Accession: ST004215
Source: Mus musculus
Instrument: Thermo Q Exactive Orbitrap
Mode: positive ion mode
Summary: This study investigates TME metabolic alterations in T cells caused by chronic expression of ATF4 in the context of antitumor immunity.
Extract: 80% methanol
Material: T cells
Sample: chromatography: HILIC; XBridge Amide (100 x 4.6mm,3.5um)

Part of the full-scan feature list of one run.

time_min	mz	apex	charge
1.57	182.1901	7.0e4	-
1.60	73.0760	4.9e5	-
1.60	85.0760	2.1e5	-
1.63	132.0848	1.6e5	-
1.65	221.1281	2.5e4	-
1.65	201.1596	2.3e4	-
1.65	208.1442	2.3e4	-
1.65	196.1635	2.2e4	-
1.68	132.1199	1.4e5	-
1.68	160.1159	3.0e4	-
1.71	74.0964	5.3e5	-
1.71	118.0906	1.3e5	-
1.71	166.0929	4.8e4	-
1.71	269.1855	3.5e4	-
1.71	212.1279	2.0e4	-
1.74	132.1114	1.0e5	-
1.74	149.0710	8.6e4	-
1.74	233.1280	7.4e4	-
1.74	170.1174	7.3e4	-
1.74	204.1016	3.5e4	-
1.74	255.1699	3.0e4	-
1.77	199.1075	2.5e5	1
1.77	180.1591	5.3e4	-
1.77	211.1075	4.2e4	-
1.77	172.8513	3.5e4	-
1.77	167.1007	3.4e4	-
1.77	198.0871	3.3e4	-
1.77	229.1178	2.7e4	-
1.77	82.0651	2.4e4	-
1.80	82.0525	4.3e5	-
1.80	97.0396	2.5e5	-
1.80	186.9952	8.7e4	-
1.80	220.9410	6.3e4	-
1.80	84.0443	5.6e4	-
1.80	236.9148	3.8e4	-
1.80	179.0813	3.6e4	-
1.80	180.0766	3.5e4	-
1.80	183.0613	3.3e4	-
1.80	180.9872	3.2e4	-
1.80	121.9694	2.8e4	-
